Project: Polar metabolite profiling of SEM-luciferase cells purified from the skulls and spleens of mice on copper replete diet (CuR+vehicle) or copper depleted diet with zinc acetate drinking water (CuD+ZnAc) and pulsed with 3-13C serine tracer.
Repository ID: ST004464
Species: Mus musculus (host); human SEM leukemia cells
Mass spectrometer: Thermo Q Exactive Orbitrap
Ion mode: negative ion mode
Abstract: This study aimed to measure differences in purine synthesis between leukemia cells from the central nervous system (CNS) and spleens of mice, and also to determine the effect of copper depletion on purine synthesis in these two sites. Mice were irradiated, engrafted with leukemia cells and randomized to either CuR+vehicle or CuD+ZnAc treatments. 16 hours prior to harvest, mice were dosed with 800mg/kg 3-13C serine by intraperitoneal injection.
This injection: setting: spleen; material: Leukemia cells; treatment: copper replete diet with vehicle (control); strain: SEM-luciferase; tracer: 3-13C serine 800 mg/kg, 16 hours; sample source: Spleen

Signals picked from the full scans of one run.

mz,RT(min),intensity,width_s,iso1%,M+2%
323.016,9.16,3.4e5,10,-,-
164.036,9.16,2.9e5,20,-,-
374.087,9.18,8.6e5,26,-,-
511.076,9.18,4.9e5,16,-,-
173.497,9.18,4.8e5,14,-,-
189.041,9.18,4.7e5,30,-,-
423.079,9.18,4.1e5,40,-,-
259.046,9.18,3.9e5,21,-,-
83.025,9.18,3.8e5,78,-,-
381.045,9.20,2.6e6,20,17,-
495.043,9.20,6.6e5,10,-,-
166.055,9.20,5.4e5,38,-,-
219.051,9.20,5.4e5,10,-,-
145.051,9.20,4.3e5,89,-,-
144.030,9.20,4.3e5,59,-,-
337.056,9.20,3.8e5,10,-,-
172.958,9.20,3.4e5,10,-,-
312.086,9.20,3.2e5,11,-,-
257.031,9.20,2.9e5,8,-,-
366.972,9.20,2.7e5,10,-,-
218.031,9.22,3.1e6,46,12,-
487.101,9.22,2.2e6,13,-,-
265.057,9.22,1.9e6,17,-,-
127.999,9.22,1.7e6,45,-,-
418.045,9.22,4.8e5,26,-,-
143.108,9.22,3.9e5,18,-,-
529.086,9.22,3.6e5,16,-,-
181.015,9.22,3.2e5,9,-,-
348.002,9.24,1.6e6,10,-,-
147.024,9.24,9.6e5,8,-,-
213.002,9.24,8.8e5,28,-,-
327.034,9.24,5.5e5,20,-,-
200.021,9.24,5.0e5,17,-,-
679.132,9.24,4.9e5,11,-,-
294.994,9.24,3.1e5,11,-,-
345.012,9.24,2.8e5,8,-,-
100.988,9.26,4.7e5,38,-,-
84.009,9.26,4.0e5,26,-,-
123.009,9.26,3.5e5,15,-,-
186.953,9.28,8.5e5,14,-,-
251.018,9.28,7.0e5,20,-,-
598.037,9.28,5.5e5,9,-,-
98.490,9.28,3.9e5,17,-,-
533.067,9.30,1.6e6,11,20,-
340.061,9.30,1.2e6,16,30,-
129.014,9.30,1.2e6,11,-,-
164.057,9.30,1.0e6,21,-,-
750.064,9.30,6.4e5,9,-,-
313.045,9.30,5.0e5,17,-,-
232.946,9.30,4.6e5,10,-,-
930.087,9.30,4.5e5,9,-,-
112.041,9.30,4.1e5,30,-,-
170.010,9.30,4.1e5,30,-,-
223.492,9.30,3.7e5,11,-,-
697.142,9.30,3.5e5,8,-,-
96.993,9.30,3.1e5,15,-,-
327.181,9.30,2.7e5,11,-,-
515.057,9.32,3.5e6,14,19,-
448.006,9.32,9.8e5,15,-,-
640.022,9.32,9.7e5,6,-,-
210.029,9.32,8.7e5,13,-,-
499.062,9.32,6.5e5,15,-,-
596.029,9.32,5.5e5,10,-,-
436.055,9.32,4.7e5,14,-,-
87.011,9.32,4.6e5,7,-,-
392.097,9.32,4.4e5,17,-,-
364.058,9.32,4.4e5,15,-,-
280.023,9.32,4.1e5,8,-,-
124.994,9.32,3.0e5,10,-,-
207.051,9.34,6.9e5,33,-,-
312.938,9.34,5.6e5,16,-,-
173.046,9.34,3.7e5,18,-,-
466.003,9.35,1.7e6,15,29,-
365.054,9.35,1.5e6,17,-,-
853.058,9.35,1.3e6,9,-,-
129.024,9.35,8.1e5,25,-,-
191.009,9.35,6.2e5,25,-,-
601.071,9.35,6.2e5,11,-,-
118.999,9.35,5.2e5,34,-,-
377.017,9.35,4.3e5,24,-,-
140.983,9.35,4.0e5,25,-,-
172.025,9.35,3.9e5,44,-,-
119.035,9.37,2.9e6,26,-,-
290.968,9.37,2.5e6,14,-,-
423.041,9.37,2.3e6,17,-,-
405.030,9.37,1.8e6,20,-,-
217.016,9.37,1.8e6,14,-,-
447.992,9.37,1.5e6,15,-,-
258.039,9.37,1.3e6,13,-,-
820.089,9.37,1.2e6,9,-,-
190.036,9.37,1.2e6,44,-,-
147.035,9.37,1.1e6,15,-,-
361.040,9.37,9.5e5,17,-,-
208.047,9.37,9.4e5,11,-,-
86.001,9.37,9.3e5,20,-,-
236.998,9.37,7.1e5,25,-,-
147.038,9.37,6.2e5,17,-,-
396.972,9.37,5.7e5,30,-,-
299.039,9.37,5.5e5,20,-,-
421.075,9.37,5.1e5,15,-,-
444.018,9.37,4.5e5,10,-,-
216.020,9.37,4.4e5,9,-,-
461.025,9.37,4.2e5,10,-,-
301.019,9.37,4.0e5,17,-,-
541.086,9.37,3.2e5,9,-,-
587.997,9.37,2.8e5,8,-,-
191.011,9.39,1.8e6,18,-,-
73.030,9.39,1.7e6,21,-,-
343.030,9.39,1.6e6,20,-,-
175.033,9.39,9.9e5,7,-,-
191.028,9.39,9.6e5,25,-,-
111.020,9.39,9.6e5,16,-,-
193.036,9.39,9.3e5,47,-,-
538.084,9.39,8.0e5,10,-,-
640.033,9.39,7.9e5,14,-,-
658.032,9.39,7.2e5,11,-,-
606.126,9.39,6.5e5,11,-,-
135.051,9.39,6.5e5,18,-,-
212.508,9.39,4.4e5,14,-,-
129.059,9.39,4.0e5,21,-,-
147.078,9.39,3.5e5,21,-,-
146.982,9.39,3.4e5,17,-,-
517.212,9.39,3.2e5,11,-,-
190.948,9.39,3.1e5,17,-,-
490.546,9.39,2.9e5,5,-,-
128.980,9.39,2.9e5,15,-,-
293.052,9.39,2.7e5,10,-,-
112.988,9.41,2.6e6,45,-,-
130.999,9.41,2.1e6,24,-,-
465.066,9.41,1.0e6,10,-,-
566.115,9.41,9.8e5,20,-,-
146.018,9.41,8.6e5,65,-,-
564.965,9.41,5.8e5,7,-,-
617.033,9.41,5.6e5,10,-,-
483.077,9.41,4.7e5,7,-,-
362.043,9.41,4.0e5,20,-,-
91.022,9.41,3.2e5,11,-,-
154.981,9.41,2.6e5,8,-,-
338.073,9.41,2.4e5,8,-,-
193.024,9.43,3.0e6,23,-,-
273.039,9.43,3.0e6,14,-,-
379.029,9.43,2.1e6,9,-,-
443.015,9.43,1.9e6,14,-,-
628.060,9.43,1.3e6,14,-,-
441.051,9.43,1.1e6,17,-,-
422.076,9.43,1.0e6,15,-,-
599.021,9.43,9.6e5,11,-,-
494.048,9.43,9.4e5,11,-,-
586.994,9.43,8.9e5,23,-,-
253.050,9.43,8.8e5,11,-,-
584.125,9.43,7.2e5,18,-,-
502.981,9.43,6.1e5,14,-,-
319.049,9.43,5.7e5,16,-,-
345.024,9.43,5.6e5,7,-,-
439.014,9.43,4.6e5,11,-,-
137.941,9.43,4.1e5,45,-,-
448.994,9.43,3.9e5,5,-,-
556.095,9.43,3.6e5,10,-,-
225.041,9.43,3.5e5,34,-,-
124.023,9.43,3.4e5,11,-,-
346.025,9.43,3.0e5,14,-,-
112.052,9.43,2.5e5,6,-,-
152.981,9.45,2.6e6,22,-,-
168.991,9.45,2.0e6,11,-,-
102.028,9.45,9.4e5,36,-,-
583.061,9.45,6.2e5,13,-,-
240.052,9.45,4.0e5,40,-,-
487.022,9.45,4.0e5,17,-,-
196.062,9.45,3.5e5,53,-,-
613.143,9.47,3.3e6,15,23,-
183.007,9.47,9.5e5,24,-,-
306.067,9.47,4.2e5,14,-,-
147.036,9.49,1.4e6,24,-,-
129.025,9.49,1.3e6,23,-,-
954.127,9.49,4.5e5,8,-,-
479.086,9.49,3.5e5,7,-,-
146.983,9.49,3.0e5,11,-,-
128.981,9.49,2.8e5,14,-,-
269.212,9.49,2.3e5,6,-,-
263.042,9.49,2.3e5,5,-,-
290.089,9.51,3.7e5,13,-,-
206.997,9.51,2.9e5,6,-,-
352.974,9.51,2.5e5,18,-,-
190.950,9.53,3.2e5,9,-,-
201.004,9.55,1.9e6,22,-,-
454.573,9.55,7.5e5,14,-,-
320.358,9.55,6.8e5,11,-,-
515.105,9.55,5.3e5,9,-,-
769.080,9.55,4.8e5,9,-,-
567.043,9.55,4.6e5,6,-,-
589.012,9.55,4.4e5,14,-,-
372.032,9.55,4.4e5,10,-,-
198.005,9.55,4.1e5,26,-,-
167.989,9.55,2.9e5,11,-,-
313.165,9.55,2.6e5,20,-,-
144.002,9.55,2.1e5,11,-,-
557.080,9.56,2.3e6,11,27,-
481.041,9.56,2.1e6,18,44,-
354.022,9.56,1.9e6,14,-,-
243.028,9.56,1.9e6,14,-,-
381.544,9.56,1.8e6,16,44,-
270.039,9.56,1.5e6,16,-,-
140.006,9.56,1.4e6,8,-,-
323.079,9.56,1.3e6,17,-,-
202.073,9.56,1.3e6,25,-,-
614.080,9.56,5.9e5,9,-,-
708.064,9.56,5.2e5,8,-,-
254.698,9.56,4.9e5,10,-,-
259.046,9.56,4.3e5,22,-,-
124.041,9.56,3.6e5,54,-,-
403.557,9.56,2.5e5,8,-,-
332.040,9.58,2.3e6,14,20,-
292.021,9.58,1.7e6,14,-,-
350.051,9.58,1.5e6,14,-,-
173.518,9.58,1.4e6,14,-,-
755.077,9.58,1.1e6,16,-,-
274.010,9.58,9.3e5,11,-,-
288.050,9.58,9.2e5,13,-,-
310.032,9.58,6.9e5,9,-,-
888.117,9.58,5.9e5,7,-,-
495.041,9.58,5.4e5,11,-,-
774.074,9.58,4.8e5,13,-,-
200.021,9.58,4.2e5,8,-,-
231.051,9.58,3.5e5,24,-,-
281.249,9.58,2.7e5,7,-,-
98.490,9.58,2.4e5,7,-,-
267.074,9.60,2.6e6,16,24,-
563.071,9.60,2.0e6,10,-,-
377.035,9.60,1.9e6,15,43,-
100.041,9.60,1.8e6,36,-,-
275.125,9.60,1.3e6,13,-,-
161.010,9.60,1.3e6,76,-,-
755.104,9.60,1.1e6,8,-,-
523.074,9.60,1.1e6,18,-,-
316.045,9.60,9.9e5,14,-,-
411.059,9.60,8.0e5,9,-,-
510.042,9.60,6.9e5,16,-,-
629.081,9.60,5.8e5,8,-,-
451.051,9.60,3.9e5,8,-,-
197.972,9.60,3.6e5,22,-,-
338.027,9.60,3.6e5,20,-,-
473.059,9.60,3.6e5,8,-,-
605.118,9.60,2.8e5,9,-,-
312.026,9.60,2.8e5,8,-,-
171.041,9.60,2.5e5,8,-,-
184.025,9.60,2.4e5,10,-,-
704.093,9.62,2.4e6,9,20,-
140.007,9.62,1.9e6,15,-,-
845.114,9.62,1.7e6,9,-,-
770.104,9.62,1.4e6,9,-,-
911.122,9.62,9.3e5,9,-,-
896.121,9.62,8.1e5,8,-,-
116.035,9.62,6.2e5,44,-,-
219.051,9.62,4.8e5,18,-,-
139.968,9.62,4.0e5,18,-,-
651.063,9.62,3.8e5,9,-,-
207.030,9.62,3.6e5,47,-,-
251.041,9.62,3.2e5,13,-,-
365.010,9.62,2.9e5,15,-,-
320.063,9.62,2.8e5,10,-,-
422.051,9.64,3.0e6,11,15,-
444.033,9.64,2.2e6,13,13,-
217.990,9.64,9.1e5,17,-,-
585.053,9.64,5.9e5,11,-,-
388.020,9.64,3.7e5,6,-,-
165.029,9.64,3.4e5,9,-,-
198.062,9.64,3.1e5,87,-,-
175.088,9.64,3.0e5,23,-,-
184.062,9.64,2.9e5,16,-,-
130.015,9.64,2.6e5,8,-,-
91.022,9.64,2.4e5,15,-,-
142.016,9.66,2.3e6,16,-,-
314.029,9.66,1.1e6,16,-,-
695.092,9.66,1.1e6,10,49,-
630.076,9.66,6.2e5,8,-,-
106.023,9.66,5.0e5,13,-,-
378.037,9.66,4.8e5,24,-,-
347.062,9.66,4.3e5,9,-,-
284.268,9.66,4.0e5,59,-,-
282.028,9.66,3.8e5,11,-,-
241.961,9.66,3.7e5,18,-,-
130.088,9.66,3.3e5,9,-,-
555.064,9.68,1.7e6,13,35,-
399.043,9.68,1.1e6,15,-,-
771.100,9.68,8.7e5,9,-,-
369.023,9.68,7.8e5,17,-,-
281.016,9.68,5.1e5,6,-,-
912.120,9.68,5.1e5,8,-,-
756.082,9.68,5.1e5,15,-,-
464.098,9.68,4.7e5,13,-,-
726.074,9.68,4.2e5,8,-,-
384.132,9.68,4.0e5,14,-,-
379.967,9.68,3.8e5,22,-,-
281.053,9.68,2.9e5,9,-,-
335.976,9.68,2.4e5,25,-,-
161.994,9.70,1.3e6,17,-,-
197.996,9.70,8.2e5,21,-,-
154.981,9.70,7.2e5,18,-,-
415.038,9.70,7.2e5,13,-,-
231.028,9.70,6.3e5,11,-,-
318.988,9.70,4.6e5,14,-,-
149.028,9.70,4.4e5,15,-,-
175.989,9.70,4.0e5,15,-,-
135.051,9.70,3.3e5,44,-,-
116.072,9.70,3.1e5,56,-,-
285.026,9.70,2.7e5,14,-,-
228.997,9.72,1.1e6,11,-,-
140.003,9.72,3.9e5,13,-,-
370.017,9.72,3.9e5,14,-,-
173.046,9.72,3.7e5,24,-,-
223.025,9.72,3.1e5,25,-,-
167.989,9.72,2.9e5,29,-,-
366.971,9.72,2.9e5,10,-,-
461.075,9.72,2.7e5,31,-,-
278.061,9.72,2.4e5,17,-,-
112.052,9.72,2.2e5,16,-,-
153.031,9.72,2.0e5,11,-,-
201.052,9.74,4.5e5,9,-,-
351.094,9.74,4.0e5,37,-,-
304.017,9.74,3.7e5,17,-,-
200.974,9.74,3.3e5,18,-,-
130.051,9.74,2.3e5,22,-,-
661.049,9.76,8.2e5,8,-,-
802.070,9.76,7.0e5,7,-,-
520.028,9.76,6.8e5,8,-,-
263.041,9.76,2.4e5,15,-,-
379.009,9.78,1.6e6,9,-,-
229.012,9.78,1.5e6,22,-,-
618.007,9.78,1.3e6,7,-,-
400.991,9.78,1.2e6,11,-,-
759.028,9.78,6.4e5,6,-,-
337.332,9.78,2.9e5,17,-,-
333.019,9.78,2.8e5,22,-,-
298.157,9.78,2.5e5,8,-,-
524.000,9.78,2.4e5,15,-,-
197.997,9.79,1.0e6,28,-,-
175.033,9.79,7.5e5,20,-,-
476.986,9.79,6.9e5,9,-,-
602.988,9.79,4.8e5,16,-,-
498.968,9.79,4.6e5,8,-,-
857.004,9.79,4.1e5,6,-,-
326.974,9.79,4.0e5,18,-,-
84.009,9.79,3.7e5,41,-,-
275.945,9.79,3.2e5,21,-,-
310.979,9.79,2.6e5,17,-,-
266.982,9.79,2.0e5,9,-,-
422.027,9.81,2.0e6,13,-,-
578.962,9.81,1.1e6,21,-,-
715.985,9.81,9.6e5,8,-,-
304.992,9.81,8.1e5,12,-,-
455.086,9.81,5.8e5,14,-,-
813.962,9.81,4.5e5,9,-,-
135.971,9.81,3.3e5,44,-,-
453.994,9.81,3.3e5,9,-,-
259.971,9.83,3.0e6,18,-,-
424.043,9.83,1.7e6,18,-,-
357.949,9.83,1.4e6,16,-,-
103.004,9.83,1.2e6,18,-,-
307.008,9.83,1.1e6,14,-,-
433.944,9.83,1.0e6,10,-,-
455.926,9.83,6.2e5,14,-,-
428.058,9.83,4.0e5,17,-,-
245.007,9.83,3.6e5,13,-,-
463.065,9.83,3.5e5,12,-,-
216.052,9.83,2.6e5,11,-,-
437.035,9.83,2.4e5,9,-,-
182.994,9.83,2.3e5,9,-,-
129.056,9.83,2.1e5,15,-,-
288.997,9.85,2.6e6,15,-,-
335.967,9.85,2.2e6,12,-,-
277.944,9.85,1.9e6,17,-,-
174.947,9.85,1.3e6,20,-,-
295.886,9.85,1.1e6,52,-,-
98.974,9.85,9.6e5,15,-,-
574.964,9.85,9.2e5,9,-,-
672.941,9.85,8.5e5,9,-,-
521.060,9.85,5.4e5,17,-,-
178.940,9.85,4.4e5,14,-,-
230.968,9.85,4.2e5,13,-,-
694.924,9.85,3.5e5,10,-,-
335.044,9.85,3.4e5,15,-,-
489.994,9.85,2.8e5,13,-,-
197.912,9.85,2.6e5,24,-,-
229.036,9.85,2.5e5,21,-,-
541.086,9.85,2.5e5,18,-,-
326.990,9.85,2.4e5,6,-,-
362.042,9.85,2.3e5,21,-,-
140.977,9.85,1.9e5,13,-,-
132.947,9.87,9.6e5,15,-,-
297.883,9.87,6.5e5,25,-,-
531.920,9.87,4.2e5,13,-,-
390.902,9.87,4.2e5,6,-,-
411.049,9.87,4.0e5,15,-,-
136.950,9.87,4.0e5,13,-,-
196.951,9.87,3.4e5,12,-,-
243.099,9.87,3.1e5,8,-,-
279.073,9.87,2.0e5,25,-,-
292.924,9.89,3.2e6,12,-,-
314.906,9.89,1.7e6,16,-,-
158.926,9.89,1.7e6,14,-,-
